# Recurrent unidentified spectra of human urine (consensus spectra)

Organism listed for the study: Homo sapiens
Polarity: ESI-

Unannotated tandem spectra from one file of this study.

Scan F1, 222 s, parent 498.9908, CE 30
150.0559[10]; 230.0130[100]; 269.9757[22]; 285.9706[10]; 337.0510[2]; 355.0615[3]; 373.0131[3]; 419.0234[81]

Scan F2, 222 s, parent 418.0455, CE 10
230.0130[100]; 251.9951[18]; 418.0445[44]

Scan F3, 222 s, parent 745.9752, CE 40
150.0559[13]; 230.0129[28]; 355.0389[5]; 373.0495[3]; 434.9951[2]; 506.1021[100]

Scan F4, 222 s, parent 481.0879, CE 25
96.9590[100]; 401.7632[8]

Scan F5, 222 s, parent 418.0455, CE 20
230.0130[100]; 251.9950[9]; 269.9756[6]

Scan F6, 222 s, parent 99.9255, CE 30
79.9571[7]; 81.9529[100]; 99.9255[53]

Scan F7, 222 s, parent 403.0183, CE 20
96.9592[7]; 151.0252[6]; 283.0678[100]; 284.0714[9]; 320.7760[3]; 322.7759[20]; 403.0175[18]

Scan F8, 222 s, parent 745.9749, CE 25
230.0129[41]; 231.0165[3]; 434.9955[9]; 506.1021[100]; 586.0590[12]

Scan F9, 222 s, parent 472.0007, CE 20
218.9970[100]; 230.0130[98]; 471.9994[9]

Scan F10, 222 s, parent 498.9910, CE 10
230.0130[100]; 373.0133[2]; 419.0234[9]; 452.9701[9]

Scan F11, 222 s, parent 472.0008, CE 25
150.0560[3]; 218.9970[95]; 230.0131[100]

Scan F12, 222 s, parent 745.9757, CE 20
230.0129[71]; 231.0165[8]; 232.0083[3]; 434.9957[18]; 506.1021[97]; 514.9496[3]; 586.0591[100]; 666.0161[3]

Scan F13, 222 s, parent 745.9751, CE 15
230.0130[88]; 231.0164[9]; 434.9959[7]; 506.1023[13]; 514.9522[13]; 586.0593[100]; 666.0163[29]

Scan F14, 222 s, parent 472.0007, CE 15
218.9970[100]; 230.0130[82]; 471.9994[50]

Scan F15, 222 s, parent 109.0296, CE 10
108.0217[1]; 109.0294[100]

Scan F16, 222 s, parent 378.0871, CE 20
96.9592[4]; 216.0329[3]; 258.0436[100]; 259.0470[8]; 378.0859[26]

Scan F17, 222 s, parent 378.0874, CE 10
96.9594[3]; 258.0439[22]; 259.0469[2]; 378.0861[100]

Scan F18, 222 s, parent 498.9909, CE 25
150.0559[3]; 230.0130[100]; 246.0080[3]; 269.9757[5]; 285.9706[8]; 373.0132[3]; 419.0235[84]

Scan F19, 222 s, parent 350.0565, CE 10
230.0130[13]; 350.0554[100]

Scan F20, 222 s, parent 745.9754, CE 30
150.0559[2]; 230.0129[38]; 231.0164[3]; 434.9952[5]; 506.1021[100]

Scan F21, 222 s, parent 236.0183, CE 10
168.0302[100]; 236.0181[16]

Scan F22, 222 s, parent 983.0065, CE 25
150.0560[3]; 230.0130[63]; 419.0234[28]; 498.9803[100]; 650.0442[4]

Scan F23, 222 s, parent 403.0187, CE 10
96.9595[5]; 283.0681[18]; 284.0710[1]; 305.0453[1]; 322.7764[3]; 403.0176[100]

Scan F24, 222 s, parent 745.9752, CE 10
230.0129[71]; 231.0164[9]; 232.0081[2]; 434.9958[2]; 514.0897[7]; 514.1616[5]; 514.9525[22]; 515.0917[3]; 586.0594[25]; 666.0160[100]; 745.9729[6]

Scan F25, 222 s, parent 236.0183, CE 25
67.0187[3]; 124.0403[14]; 140.9889[2]; 154.0226[3]; 156.0124[3]; 168.0301[100]

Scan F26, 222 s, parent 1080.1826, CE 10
230.0130[2]; 483.0151[100]

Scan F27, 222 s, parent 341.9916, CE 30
79.9572[2]; 85.0294[3]; 113.0243[4]; 124.0402[3]; 149.0481[34]; 150.0559[46]; 166.0509[11]; 168.0302[2]; 188.0329[4]; 223.9876[2]; 227.1038[4]; 230.0129[100]; 251.9951[84]

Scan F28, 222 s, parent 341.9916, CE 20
113.0243[7]; 150.0560[3]; 166.0509[8]; 227.1039[8]; 230.0130[100]; 251.9951[96]

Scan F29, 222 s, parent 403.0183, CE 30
96.9591[15]; 151.0252[87]; 152.0284[4]; 260.8725[2]; 283.0678[100]; 284.0714[9]; 320.7756[5]; 322.7759[37]; 323.7751[4]

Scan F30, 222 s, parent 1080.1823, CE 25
230.0130[100]; 483.0153[23]

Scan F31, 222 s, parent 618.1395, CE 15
230.0129[100]; 365.0187[3]; 387.0006[5]; 618.1379[7]

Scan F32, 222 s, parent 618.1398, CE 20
230.0130[100]

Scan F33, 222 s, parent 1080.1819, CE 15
230.0130[9]; 483.0153[100]

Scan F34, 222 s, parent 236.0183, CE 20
124.0403[6]; 154.0226[3]; 168.0302[100]

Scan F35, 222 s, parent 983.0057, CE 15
230.0131[100]; 483.0146[11]; 498.9808[26]; 650.0443[7]; 730.0007[38]

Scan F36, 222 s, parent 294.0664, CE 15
127.8699[2]; 150.0560[1]; 162.8390[1]; 165.0417[2]; 165.0586[1]; 239.9966[2]; 250.0014[1]; 250.0754[1]; 257.9261[6]; 265.9706[1]; 294.0654[100]

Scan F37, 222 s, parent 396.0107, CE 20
96.9592[100]

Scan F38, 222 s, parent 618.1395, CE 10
230.0129[100]; 365.0188[3]; 387.0005[5]; 618.1376[52]

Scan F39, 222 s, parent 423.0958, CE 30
165.0418[9]; 201.1035[2]; 215.0829[3]; 217.0985[4]; 227.0826[2]; 232.0079[4]; 245.0934[100]; 246.0967[2]; 267.0754[37]; 297.0861[4]; 365.1358[25]; 387.1180[2]

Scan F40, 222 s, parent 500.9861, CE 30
96.9589[100]; 216.9084[73]; 232.8739[4]; 260.8723[7]; 320.7761[14]; 322.7756[54]; 323.7741[4]; 380.8220[5]; 400.7332[3]; 402.7320[33]; 403.0930[4]; 403.7300[3]; 421.7314[5]

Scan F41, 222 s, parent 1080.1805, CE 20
230.0129[76]; 483.0152[100]

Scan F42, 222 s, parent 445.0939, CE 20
96.9599[3]; 113.0243[4]; 175.0246[1]; 193.0352[1]; 198.9918[1]; 230.0131[3]; 245.0934[2]; 254.9812[1]; 275.9629[1]; 293.9836[1]; 301.0568[11]; 311.9942[1]; 313.9653[1]; 365.0195[2]; 365.0902[12]; 365.1322[2]; 365.9284[1]; 366.0938[1]; 398.9959[1]; 415.0890[5]; 428.0665[1]; 445.0924[100]

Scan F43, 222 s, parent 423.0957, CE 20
165.0417[9]; 245.0933[38]; 256.9374[2]; 267.0753[44]; 283.0686[4]; 297.0861[5]; 365.1356[100]; 366.1394[2]; 387.1178[28]; 423.0941[78]

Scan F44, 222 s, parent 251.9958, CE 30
132.0454[3]; 134.0246[17]; 147.0325[3]; 148.0404[2]; 149.0481[100]; 150.0563[2]; 188.0329[3]; 251.9951[12]

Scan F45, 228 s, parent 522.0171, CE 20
96.9589[23]; 253.0458[28]; 271.0564[31]; 272.0595[2]; 303.0282[4]; 424.0483[100]; 424.7142[5]; 425.0512[13]

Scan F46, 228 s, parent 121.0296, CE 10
75.0086[1]; 93.0344[1]; 121.0294[100]

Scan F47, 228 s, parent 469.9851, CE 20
137.0243[3]; 216.9813[100]; 230.0130[15]; 251.9950[3]; 469.9830[2]

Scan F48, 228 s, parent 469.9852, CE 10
216.9813[100]; 230.0130[9]; 469.9835[96]

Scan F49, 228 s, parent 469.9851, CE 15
216.9813[100]; 230.0130[11]; 251.9950[2]; 469.9835[16]

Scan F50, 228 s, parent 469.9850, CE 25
137.0243[9]; 216.9813[100]; 230.0130[19]; 251.9950[5]

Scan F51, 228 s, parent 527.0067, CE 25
230.0130[28]; 274.0029[100]; 295.9849[16]

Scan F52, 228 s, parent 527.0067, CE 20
230.0130[24]; 274.0029[100]; 295.9849[16]; 375.9417[2]; 527.0051[7]

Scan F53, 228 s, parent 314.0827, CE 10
143.0461[6]; 177.0339[100]; 314.0821[44]

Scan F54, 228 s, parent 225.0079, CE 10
59.0132[1]; 89.0239[1]; 96.9597[1]; 124.0069[1]; 125.0352[1]; 152.9173[2]; 178.0506[1]; 179.0557[1]; 197.0678[1]; 206.8666[2]; 225.0073[100]

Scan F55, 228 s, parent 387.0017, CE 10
307.0441[1]; 387.0007[100]

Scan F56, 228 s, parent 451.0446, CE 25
150.0560[4]; 230.0130[100]; 251.9949[4]

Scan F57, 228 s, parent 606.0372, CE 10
230.0130[42]; 231.0162[2]; 373.9277[3]; 374.9307[3]; 375.0505[4]; 436.9976[79]; 454.9696[2]; 606.0351[100]

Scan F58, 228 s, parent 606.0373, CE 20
230.0130[100]; 303.9448[3]; 375.0151[14]; 436.9976[59]; 526.0782[3]

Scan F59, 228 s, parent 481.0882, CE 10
96.9594[100]; 401.7636[4]; 481.0862[4]

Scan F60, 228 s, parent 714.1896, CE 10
230.0130[100]; 483.0153[5]; 714.1876[2]
